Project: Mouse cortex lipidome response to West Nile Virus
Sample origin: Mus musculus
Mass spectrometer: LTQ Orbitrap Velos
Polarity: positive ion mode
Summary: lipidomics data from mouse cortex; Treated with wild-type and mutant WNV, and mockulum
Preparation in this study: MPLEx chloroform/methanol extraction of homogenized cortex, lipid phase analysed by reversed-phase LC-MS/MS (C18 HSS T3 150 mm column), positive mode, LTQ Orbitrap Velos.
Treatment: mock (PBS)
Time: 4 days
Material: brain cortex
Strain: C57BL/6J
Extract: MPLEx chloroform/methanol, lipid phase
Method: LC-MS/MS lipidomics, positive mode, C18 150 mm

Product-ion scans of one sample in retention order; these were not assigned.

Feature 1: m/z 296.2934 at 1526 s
111.118 = 7 / 114.068 = 10 / 128.059 = 24 / 135.125 = 8 / 142.075 = 40 / 156.115 = 46 / 170.111 = 34 / 184.129 = 34 / 198.143 = 34 / 212.188 = 35 / 226.197 = 35 / 240.185 = 31 / 247.195 = 100 / 254.244 = 10 / 261.239 = 10 / 265.235 = 92 / 278.265 = 13 / 279.247 = 61

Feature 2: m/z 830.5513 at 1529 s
183.962 = 23 / 496.301 = 4 / 611.529 = 3 / 629.581 = 3 / 644.552 = 2 / 672.475 = 11 / 794.537 = 34 / 812.552 = 100 / 813.544 = 3

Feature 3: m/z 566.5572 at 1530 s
283.251 = 4 / 341.384 = 3 / 382.178 = 2 / 392.322 = 7 / 394.258 = 2 / 412.087 = 2 / 425.296 = 100 / 494.319 = 2 / 503.206 = 3 / 521.454 = 3 / 530.427 = 4 / 548.384 = 37 / 549.367 = 6

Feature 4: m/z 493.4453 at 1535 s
231.150 = 6 / 265.169 = 14 / 299.268 = 26 / 300.095 = 8 / 308.191 = 14 / 357.318 = 12 / 369.149 = 9 / 377.286 = 9 / 380.268 = 11 / 390.772 = 7 / 391.434 = 11 / 407.931 = 8 / 421.351 = 100 / 437.461 = 9 / 447.427 = 15 / 449.019 = 7 / 475.414 = 37 / 476.360 = 34

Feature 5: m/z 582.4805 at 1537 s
115.075 = 2 / 117.091 = 3 / 301.211 = 100 / 302.214 = 6 / 303.216 = 3 / 337.022 = 3 / 393.085 = 4 / 394.088 = 3 / 441.315 = 2 / 470.121 = 4 / 526.182 = 11

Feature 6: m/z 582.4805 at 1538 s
301.167 = 100 / 303.217 = 2 / 304.232 = 16 / 441.301 = 4 / 519.499 = 3 / 526.229 = 7 / 537.493 = 4 / 564.493 = 5 / 565.455 = 3

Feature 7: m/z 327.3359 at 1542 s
169.086 = 6 / 175.113 = 7 / 183.198 = 3 / 195.165 = 10 / 197.079 = 5 / 251.049 = 85 / 251.976 = 5 / 257.226 = 3 / 261.073 = 4 / 263.754 = 6 / 267.097 = 28 / 279.050 = 5 / 281.231 = 100 / 282.276 = 8 / 284.994 = 4 / 299.232 = 11 / 309.235 = 13 / 312.240 = 7

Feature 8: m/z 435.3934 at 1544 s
154.031 = 44 / 171.070 = 100 / 210.983 = 3 / 320.941 = 5 / 322.852 = 17 / 324.901 = 7 / 400.401 = 5 / 417.436 = 8 / 418.363 = 72 / 419.366 = 5

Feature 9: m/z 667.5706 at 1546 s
261.291 = 16 / 296.316 = 12 / 312.243 = 14 / 327.294 = 21 / 341.178 = 15 / 354.412 = 12 / 389.076 = 13 / 520.018 = 20 / 526.533 = 12 / 569.448 = 20 / 583.500 = 14 / 591.664 = 13 / 597.422 = 15 / 609.523 = 59 / 622.485 = 12 / 631.558 = 25 / 649.529 = 100 / 650.479 = 19

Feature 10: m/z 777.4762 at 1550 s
321.135 = 8 / 377.221 = 6 / 422.348 = 4 / 536.280 = 4 / 584.370 = 4 / 602.594 = 8 / 607.442 = 3 / 636.520 = 8 / 640.300 = 20 / 654.474 = 4 / 678.438 = 3 / 690.468 = 4 / 696.367 = 100 / 697.028 = 7 / 714.464 = 6 / 745.400 = 3 / 759.669 = 14 / 760.554 = 8

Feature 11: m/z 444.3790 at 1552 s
164.935 = 6 / 241.096 = 3 / 254.207 = 5 / 288.232 = 5 / 311.345 = 8 / 316.161 = 5 / 325.373 = 7 / 359.135 = 6 / 364.253 = 5 / 381.175 = 33 / 383.243 = 4 / 384.106 = 4 / 386.212 = 9 / 399.287 = 100 / 414.482 = 4 / 426.322 = 17 / 427.443 = 11 / 428.274 = 5

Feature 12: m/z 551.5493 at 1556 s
95.085 = 4 / 109.101 = 2 / 128.954 = 2 / 159.065 = 15 / 160.068 = 6 / 184.073 = 2 / 270.279 = 13 / 282.279 = 3 / 295.194 = 100 / 295.316 = 3 / 313.204 = 100 / 331.213 = 4 / 393.293 = 6

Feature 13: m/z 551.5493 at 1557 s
270.258 = 13 / 282.249 = 32 / 295.153 = 100 / 313.064 = 2 / 392.318 = 7 / 393.294 = 18 / 466.311 = 2 / 493.441 = 2 / 506.582 = 3 / 533.520 = 13 / 534.362 = 5

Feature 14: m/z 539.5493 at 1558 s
270.231 = 100 / 283.077 = 3 / 435.489 = 3 / 475.962 = 3 / 479.425 = 3 / 481.385 = 9 / 494.442 = 4 / 506.119 = 7 / 507.260 = 2 / 521.916 = 30

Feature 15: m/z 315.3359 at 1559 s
153.146 = 11 / 163.208 = 9 / 169.056 = 12 / 187.020 = 14 / 199.036 = 11 / 213.038 = 10 / 231.216 = 13 / 235.278 = 28 / 241.276 = 15 / 253.230 = 9 / 254.274 = 12 / 255.224 = 30 / 259.280 = 11 / 269.176 = 36 / 270.237 = 8 / 272.221 = 15 / 297.194 = 100 / 298.346 = 36

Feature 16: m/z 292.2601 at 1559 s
95.085 = 5 / 203.887 = 3 / 208.092 = 3 / 256.177 = 3 / 270.102 = 3 / 274.179 = 4 / 274.218 = 5 / 274.253 = 7 / 275.199 = 8 / 292.261 = 100

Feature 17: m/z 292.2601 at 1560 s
128.073 = 8 / 140.983 = 4 / 154.115 = 15 / 163.195 = 17 / 165.073 = 8 / 179.024 = 8 / 180.228 = 7 / 194.055 = 10 / 196.141 = 5 / 218.112 = 6 / 222.269 = 6 / 232.203 = 5 / 246.312 = 8 / 247.212 = 20 / 250.170 = 6 / 257.118 = 33 / 274.271 = 99 / 275.182 = 100

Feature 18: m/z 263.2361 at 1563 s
67.056 = 4 / 95.096 = 3 / 97.115 = 2 / 109.134 = 5 / 123.106 = 13 / 135.129 = 6 / 146.964 = 4 / 149.139 = 16 / 151.181 = 11 / 161.189 = 2 / 163.119 = 6 / 165.167 = 4 / 207.145 = 3 / 221.273 = 4 / 245.173 = 100

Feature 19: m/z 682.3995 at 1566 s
165.031 = 3 / 241.062 = 2 / 297.125 = 3 / 353.188 = 38 / 525.217 = 10 / 581.279 = 60 / 637.341 = 100

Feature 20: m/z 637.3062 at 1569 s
165.031 = 22 / 229.099 = 3 / 239.083 = 3 / 241.062 = 10 / 297.125 = 16 / 353.188 = 100 / 393.086 = 2 / 469.156 = 2 / 525.151 = 2 / 525.220 = 28 / 581.195 = 3 / 581.281 = 81

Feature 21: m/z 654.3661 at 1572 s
145.083 = 45 / 234.160 = 27 / 341.290 = 76 / 398.391 = 41 / 475.469 = 36 / 511.509 = 100 / 536.948 = 58 / 543.250 = 28 / 556.654 = 95 / 561.227 = 24 / 566.229 = 27 / 567.497 = 39 / 574.404 = 82 / 591.507 = 41 / 596.353 = 26 / 611.537 = 91 / 612.338 = 33 / 636.714 = 45

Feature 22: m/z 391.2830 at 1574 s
113.153 = 63 / 123.102 = 24 / 148.981 = 100 / 167.054 = 52 / 184.126 = 13 / 233.001 = 14 / 261.160 = 32 / 275.137 = 12 / 279.157 = 98 / 294.326 = 31 / 308.162 = 15 / 325.291 = 15 / 333.255 = 26 / 346.288 = 10 / 349.288 = 10 / 355.405 = 11 / 373.372 = 93 / 374.257 = 77

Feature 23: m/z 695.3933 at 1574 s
115.075 = 3 / 117.091 = 4 / 175.132 = 3 / 184.073 = 3 / 211.095 = 2 / 292.225 = 2 / 353.187 = 23 / 506.354 = 2 / 525.213 = 6 / 581.278 = 40 / 637.340 = 100

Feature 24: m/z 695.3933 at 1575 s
597.560 = 4 / 637.472 = 100 / 638.480 = 3

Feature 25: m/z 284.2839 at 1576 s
111.083 = 2 / 114.124 = 2 / 128.110 = 3 / 129.167 = 2 / 150.096 = 2 / 151.152 = 3 / 157.206 = 2 / 164.177 = 4 / 178.092 = 3 / 184.212 = 3 / 185.224 = 3 / 192.174 = 3 / 213.207 = 4 / 227.257 = 3 / 248.229 = 52 / 249.244 = 50 / 266.233 = 100 / 267.239 = 89

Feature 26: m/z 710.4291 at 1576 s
171.116 = 3 / 184.072 = 3 / 189.126 = 5 / 353.187 = 22 / 525.211 = 3 / 569.424 = 4 / 581.277 = 43 / 637.340 = 100 / 710.435 = 11

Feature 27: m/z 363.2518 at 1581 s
142.159 = 4 / 149.023 = 23 / 154.023 = 3 / 156.039 = 9 / 184.112 = 5 / 208.069 = 4 / 208.206 = 41 / 209.208 = 3 / 220.088 = 4 / 221.092 = 9 / 222.085 = 100 / 332.194 = 14

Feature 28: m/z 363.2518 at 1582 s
99.091 = 28 / 149.025 = 12 / 208.130 = 3 / 222.077 = 6 / 247.057 = 100 / 265.167 = 5 / 307.244 = 4 / 345.306 = 12

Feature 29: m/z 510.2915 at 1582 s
167.979 = 49 / 449.239 = 100 / 467.250 = 4 / 510.292 = 64

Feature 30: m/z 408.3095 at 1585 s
115.062 = 8 / 240.066 = 9 / 291.182 = 11 / 293.273 = 8 / 295.277 = 8 / 321.288 = 10 / 326.123 = 18 / 331.271 = 8 / 336.208 = 14 / 348.157 = 9 / 353.339 = 12 / 363.179 = 77 / 364.172 = 12 / 374.178 = 11 / 389.401 = 29 / 390.365 = 65 / 391.410 = 47 / 408.307 = 100

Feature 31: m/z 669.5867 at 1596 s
280.292 = 8 / 297.220 = 5 / 298.223 = 35 / 300.835 = 6 / 369.171 = 8 / 477.566 = 5 / 497.783 = 5 / 539.469 = 6 / 569.453 = 6 / 571.518 = 15 / 584.272 = 8 / 609.360 = 5 / 610.481 = 14 / 611.632 = 12 / 613.356 = 29 / 651.261 = 11 / 652.688 = 10 / 669.590 = 100

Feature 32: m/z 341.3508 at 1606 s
109.046 = 15 / 129.040 = 16 / 143.049 = 21 / 147.023 = 17 / 181.083 = 16 / 187.157 = 18 / 212.140 = 27 / 225.282 = 23 / 241.129 = 20 / 257.071 = 16 / 269.234 = 44 / 285.275 = 50 / 300.235 = 18 / 305.198 = 18 / 323.182 = 100 / 326.226 = 16 / 338.262 = 15 / 339.130 = 31

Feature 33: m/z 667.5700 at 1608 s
140.999 = 8 / 327.125 = 15 / 329.143 = 3 / 407.240 = 3 / 470.350 = 7 / 564.970 = 7 / 567.214 = 6 / 582.126 = 11 / 583.141 = 10 / 609.281 = 7 / 611.339 = 20 / 632.130 = 15 / 646.049 = 10 / 649.815 = 26 / 652.665 = 15 / 655.039 = 3 / 659.884 = 16 / 667.562 = 100

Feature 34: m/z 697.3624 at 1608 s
95.085 = 4 / 97.102 = 3 / 109.100 = 4 / 111.998 = 3 / 117.092 = 4 / 120.966 = 10 / 121.102 = 4 / 179.132 = 3 / 290.840 = 3 / 393.083 = 6 / 522.632 = 3 / 525.175 = 6 / 555.405 = 6 / 577.518 = 25 / 599.500 = 14 / 600.341 = 3 / 637.304 = 100 / 638.308 = 7

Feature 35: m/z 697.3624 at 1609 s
323.391 = 4 / 393.219 = 6 / 401.325 = 3 / 555.568 = 5 / 556.543 = 3 / 574.580 = 5 / 577.520 = 13 / 598.681 = 5 / 599.560 = 100 / 637.341 = 61 / 638.411 = 18 / 639.572 = 4 / 641.996 = 4 / 652.512 = 4 / 653.341 = 9 / 654.470 = 9 / 679.539 = 12 / 680.394 = 6

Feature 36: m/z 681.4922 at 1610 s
227.046 = 6 / 269.016 = 5 / 289.188 = 7 / 305.045 = 5 / 313.352 = 7 / 323.322 = 6 / 327.347 = 7 / 341.253 = 33 / 369.117 = 7 / 377.292 = 100 / 508.448 = 6 / 517.622 = 6 / 583.505 = 13 / 596.318 = 6 / 623.635 = 6 / 645.733 = 7 / 663.595 = 26 / 664.293 = 8

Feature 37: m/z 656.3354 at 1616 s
161.105 = 54 / 232.165 = 34 / 315.331 = 47 / 370.203 = 44 / 371.669 = 64 / 455.251 = 54 / 464.260 = 45 / 507.437 = 45 / 515.481 = 60 / 540.443 = 26 / 544.296 = 25 / 545.447 = 40 / 571.588 = 49 / 579.540 = 49 / 600.308 = 41 / 637.706 = 100 / 638.466 = 79 / 639.481 = 65

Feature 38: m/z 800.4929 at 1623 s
184.086 = 9 / 495.367 = 8 / 507.378 = 7 / 562.470 = 27 / 615.654 = 16 / 624.550 = 7 / 629.784 = 9 / 659.588 = 18 / 677.698 = 7 / 690.288 = 8 / 702.837 = 6 / 713.505 = 30 / 741.595 = 9 / 742.469 = 9 / 757.702 = 12 / 764.357 = 20 / 782.565 = 100 / 783.589 = 9

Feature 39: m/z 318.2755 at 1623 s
152.141 = 5 / 300.190 = 4 / 300.268 = 29 / 318.276 = 100

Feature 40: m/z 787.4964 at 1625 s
313.267 = 8 / 524.273 = 15 / 549.351 = 29 / 563.601 = 7 / 606.452 = 6 / 630.358 = 7 / 646.461 = 26 / 671.452 = 13 / 689.678 = 24 / 726.324 = 15 / 727.502 = 8 / 728.535 = 7 / 729.331 = 8 / 743.427 = 22 / 744.469 = 14 / 751.519 = 10 / 769.434 = 100 / 770.775 = 9

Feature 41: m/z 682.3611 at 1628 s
223.281 = 8 / 289.133 = 8 / 327.250 = 16 / 378.273 = 12 / 417.343 = 11 / 521.299 = 11 / 570.740 = 10 / 585.596 = 10 / 587.018 = 8 / 598.826 = 8 / 619.670 = 16 / 625.444 = 10 / 638.396 = 17 / 640.361 = 8 / 652.063 = 11 / 653.491 = 8 / 665.525 = 100 / 666.599 = 28

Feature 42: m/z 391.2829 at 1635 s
149.023 = 100 / 167.033 = 8 / 170.096 = 5 / 208.070 = 15 / 250.252 = 3 / 308.194 = 30 / 374.241 = 28

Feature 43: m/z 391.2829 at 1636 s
82.957 = 5 / 113.129 = 10 / 149.044 = 19 / 166.988 = 5 / 170.079 = 12 / 208.016 = 22 / 226.266 = 5 / 235.240 = 4 / 261.022 = 16 / 263.279 = 4 / 279.101 = 18 / 307.208 = 12 / 308.178 = 59 / 330.952 = 7 / 345.329 = 6 / 355.290 = 5 / 373.297 = 25 / 374.309 = 100

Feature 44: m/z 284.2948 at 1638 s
95.131 = 2 / 142.136 = 3 / 150.175 = 4 / 157.100 = 3 / 163.056 = 3 / 164.142 = 3 / 178.227 = 3 / 185.170 = 2 / 199.113 = 4 / 213.204 = 2 / 227.138 = 2 / 228.190 = 3 / 247.199 = 6 / 248.185 = 44 / 249.202 = 49 / 265.260 = 3 / 266.201 = 75 / 267.209 = 100

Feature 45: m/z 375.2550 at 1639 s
170.120 = 13 / 172.142 = 3 / 206.053 = 27 / 236.297 = 3 / 292.169 = 53 / 319.198 = 3 / 358.234 = 100

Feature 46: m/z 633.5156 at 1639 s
95.085 = 5 / 97.101 = 3 / 109.101 = 2 / 128.953 = 3 / 194.115 = 100 / 206.114 = 9 / 220.130 = 99 / 318.239 = 16 / 320.255 = 9 / 336.250 = 13 / 633.517 = 31

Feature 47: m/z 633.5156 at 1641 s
149.040 = 22 / 275.154 = 11 / 293.320 = 100 / 320.243 = 14 / 321.236 = 10 / 336.668 = 13 / 349.340 = 41 / 370.923 = 9 / 385.095 = 14 / 413.464 = 10 / 425.799 = 9 / 521.436 = 10 / 559.689 = 22 / 574.978 = 11 / 577.311 = 25 / 583.177 = 11 / 597.647 = 14 / 615.597 = 18

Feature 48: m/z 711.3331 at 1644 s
227.085 = 26 / 412.269 = 33 / 421.287 = 34 / 462.282 = 26 / 522.511 = 30 / 552.278 = 28 / 582.386 = 25 / 587.279 = 26 / 612.847 = 98 / 613.496 = 100 / 624.351 = 30 / 626.328 = 43 / 650.219 = 43 / 682.390 = 42 / 684.438 = 28 / 692.504 = 44 / 693.543 = 78 / 694.444 = 25

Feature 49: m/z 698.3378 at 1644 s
99.026 = 2 / 329.097 = 5 / 330.101 = 5 / 409.062 = 4 / 410.066 = 3 / 541.156 = 13 / 542.159 = 32 / 597.219 = 21 / 598.222 = 100 / 653.277 = 5 / 654.284 = 83

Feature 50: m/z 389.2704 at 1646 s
170.061 = 9 / 184.223 = 4 / 186.207 = 3 / 206.026 = 26 / 250.211 = 3 / 306.164 = 49 / 372.248 = 100

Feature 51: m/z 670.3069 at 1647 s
298.227 = 87 / 299.294 = 68 / 341.169 = 53 / 369.209 = 49 / 382.328 = 57 / 439.361 = 48 / 468.841 = 41 / 557.378 = 50 / 568.039 = 65 / 572.587 = 41 / 573.855 = 44 / 586.248 = 94 / 612.350 = 77 / 617.875 = 44 / 628.528 = 58 / 638.521 = 48 / 653.445 = 100 / 654.583 = 70

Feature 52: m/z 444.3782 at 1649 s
179.150 = 14 / 216.161 = 8 / 237.015 = 20 / 301.189 = 10 / 305.229 = 22 / 311.227 = 36 / 327.093 = 20 / 335.314 = 8 / 336.355 = 11 / 339.195 = 15 / 353.039 = 11 / 370.174 = 17 / 387.172 = 9 / 388.115 = 10 / 399.153 = 44 / 426.468 = 100 / 427.419 = 68 / 428.305 = 35

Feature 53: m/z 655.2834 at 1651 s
99.026 = 3 / 101.022 = 2 / 329.097 = 5 / 330.100 = 7 / 331.093 = 8 / 387.158 = 2 / 409.063 = 3 / 410.066 = 6 / 411.062 = 9 / 487.094 = 3 / 541.156 = 3 / 542.160 = 17 / 543.158 = 52 / 598.222 = 17 / 599.221 = 100 / 655.284 = 47

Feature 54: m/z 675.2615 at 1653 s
407.142 = 100 / 408.100 = 41 / 409.145 = 2 / 657.542 = 4

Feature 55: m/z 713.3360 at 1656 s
321.204 = 18 / 429.272 = 19 / 453.424 = 17 / 506.425 = 17 / 585.212 = 44 / 615.604 = 55 / 628.255 = 19 / 631.141 = 20 / 650.296 = 20 / 653.428 = 54 / 654.577 = 23 / 655.377 = 22 / 658.488 = 19 / 669.472 = 17 / 694.667 = 28 / 695.534 = 100 / 696.471 = 61 / 704.224 = 20

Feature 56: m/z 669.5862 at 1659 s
172.210 = 7 / 230.235 = 6 / 242.225 = 13 / 263.265 = 7 / 280.268 = 22 / 281.306 = 5 / 296.331 = 13 / 298.258 = 58 / 306.274 = 5 / 316.374 = 5 / 332.252 = 15 / 354.304 = 24 / 365.302 = 5 / 372.352 = 8 / 455.445 = 7 / 611.637 = 100 / 613.414 = 4 / 651.354 = 7

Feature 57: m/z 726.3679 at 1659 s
95.086 = 6 / 117.092 = 4 / 120.966 = 11 / 128.954 = 6 / 184.073 = 100 / 196.193 = 3 / 206.072 = 4 / 218.936 = 3 / 341.308 = 4 / 597.183 = 3 / 605.548 = 11 / 606.552 = 8 / 627.530 = 7 / 699.298 = 3

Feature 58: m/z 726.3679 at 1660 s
341.262 = 3 / 434.758 = 3 / 461.154 = 4 / 465.347 = 4 / 496.603 = 3 / 517.692 = 3 / 603.358 = 4 / 605.742 = 8 / 625.509 = 3 / 627.630 = 100 / 628.610 = 11 / 629.424 = 3 / 662.906 = 3 / 666.611 = 3 / 682.517 = 3 / 683.495 = 6 / 707.609 = 6 / 708.593 = 8

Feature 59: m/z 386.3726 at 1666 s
97.103 = 14 / 213.120 = 14 / 220.172 = 16 / 256.115 = 29 / 263.201 = 15 / 268.224 = 13 / 279.312 = 19 / 281.170 = 22 / 312.236 = 13 / 326.275 = 36 / 330.178 = 67 / 331.075 = 55 / 332.295 = 22 / 341.298 = 100 / 343.157 = 19 / 349.205 = 15 / 369.423 = 70 / 370.286 = 27

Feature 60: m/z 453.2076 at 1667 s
187.197 = 2 / 239.291 = 4 / 245.201 = 2 / 278.251 = 16 / 325.293 = 24 / 342.296 = 2 / 357.357 = 4 / 374.168 = 6 / 390.291 = 3 / 393.289 = 4 / 397.407 = 3 / 407.340 = 24 / 408.172 = 100 / 411.167 = 7 / 423.164 = 4 / 435.227 = 14 / 436.414 = 5

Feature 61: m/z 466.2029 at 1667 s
97.131 = 3 / 101.035 = 3 / 108.993 = 3 / 109.930 = 4 / 114.075 = 3 / 128.953 = 11 / 235.914 = 4 / 265.323 = 4 / 288.760 = 4 / 294.315 = 100 / 312.326 = 45 / 355.046 = 4 / 392.291 = 11 / 398.173 = 4 / 400.394 = 4 / 448.317 = 16

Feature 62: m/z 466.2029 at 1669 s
111.020 = 2 / 166.087 = 2 / 312.375 = 29 / 327.094 = 3 / 381.009 = 3 / 391.377 = 3 / 392.199 = 2 / 393.470 = 2 / 407.359 = 3 / 411.342 = 3 / 420.420 = 3 / 421.350 = 14 / 436.258 = 2 / 447.397 = 12 / 448.327 = 100 / 449.387 = 16

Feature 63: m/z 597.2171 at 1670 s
99.026 = 16 / 147.117 = 4 / 255.024 = 4 / 273.034 = 4 / 329.097 = 28 / 353.000 = 8 / 409.063 = 23 / 485.094 = 11 / 541.157 = 100 / 597.219 = 78

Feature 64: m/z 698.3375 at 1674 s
452.330 = 9 / 508.404 = 14 / 527.430 = 11 / 557.498 = 4 / 568.278 = 4 / 577.541 = 11 / 578.607 = 6 / 597.362 = 5 / 599.531 = 88 / 600.573 = 36 / 642.429 = 53 / 652.655 = 13 / 653.398 = 100 / 654.421 = 11 / 655.505 = 4 / 679.639 = 11 / 680.536 = 20 / 688.955 = 4

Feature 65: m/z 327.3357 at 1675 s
171.177 = 3 / 223.200 = 2 / 251.037 = 9 / 267.076 = 5 / 282.287 = 8 / 299.275 = 4 / 309.263 = 3 / 311.285 = 100

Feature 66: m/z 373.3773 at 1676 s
97.870 = 4 / 111.044 = 6 / 128.953 = 12 / 135.039 = 8 / 136.137 = 4 / 187.096 = 19 / 264.758 = 4 / 336.773 = 4 / 340.182 = 5 / 341.185 = 7 / 357.137 = 100

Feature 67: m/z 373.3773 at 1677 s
177.210 = 5 / 187.122 = 67 / 189.106 = 8 / 219.106 = 7 / 227.278 = 8 / 231.246 = 17 / 245.105 = 7 / 247.239 = 7 / 256.985 = 8 / 268.105 = 5 / 270.204 = 14 / 281.218 = 7 / 312.894 = 28 / 328.163 = 18 / 340.266 = 5 / 355.425 = 100 / 356.293 = 9 / 357.216 = 44

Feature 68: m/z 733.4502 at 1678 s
128.952 = 7 / 135.080 = 8 / 143.103 = 7 / 166.152 = 7 / 184.073 = 100 / 191.142 = 39 / 202.148 = 6 / 208.060 = 5 / 211.092 = 6 / 230.089 = 6 / 313.208 = 8 / 436.224 = 8 / 442.758 = 6 / 484.543 = 8 / 593.798 = 8 / 604.283 = 6 / 611.856 = 6

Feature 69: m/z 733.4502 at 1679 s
184.065 = 37 / 459.467 = 27 / 589.540 = 31 / 607.281 = 24 / 634.617 = 31 / 635.510 = 39 / 646.579 = 23 / 648.339 = 59 / 651.187 = 20 / 670.470 = 46 / 677.448 = 25 / 689.416 = 40 / 690.477 = 24 / 698.445 = 37 / 702.840 = 25 / 704.895 = 22 / 715.552 = 100 / 716.503 = 33

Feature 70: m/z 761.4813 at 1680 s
135.080 = 9 / 149.096 = 5 / 151.075 = 33 / 163.148 = 3 / 184.073 = 88 / 185.077 = 9 / 189.127 = 3 / 191.143 = 100 / 207.137 = 28 / 285.150 = 2 / 452.221 = 3 / 555.260 = 2

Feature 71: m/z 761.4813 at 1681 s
184.039 = 6 / 207.101 = 8 / 219.129 = 5 / 410.187 = 6 / 508.469 = 2 / 548.377 = 9 / 604.319 = 4 / 642.435 = 4 / 660.355 = 10 / 698.429 = 78 / 699.104 = 3 / 716.458 = 100 / 743.626 = 6

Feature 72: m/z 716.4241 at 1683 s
151.056 = 3 / 165.062 = 5 / 191.073 = 6 / 207.042 = 51 / 285.166 = 9 / 410.212 = 100 / 466.197 = 6 / 508.350 = 8 / 510.387 = 4 / 531.609 = 3 / 546.120 = 5 / 547.631 = 14 / 548.256 = 44 / 603.077 = 4 / 604.308 = 15 / 659.713 = 4 / 660.367 = 46 / 698.525 = 5

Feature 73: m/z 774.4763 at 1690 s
184.131 = 5 / 291.115 = 5 / 375.164 = 5 / 385.150 = 11 / 612.320 = 6 / 633.551 = 5 / 635.542 = 5 / 674.476 = 18 / 676.711 = 21 / 683.467 = 7 / 687.485 = 6 / 694.585 = 11 / 714.618 = 6 / 715.493 = 6 / 731.539 = 36 / 738.826 = 13 / 755.928 = 9 / 756.600 = 100

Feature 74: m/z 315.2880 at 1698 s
95.084 = 22 / 109.100 = 25 / 128.953 = 61 / 187.111 = 49 / 242.188 = 23 / 257.887 = 100 / 272.936 = 23 / 274.964 = 24
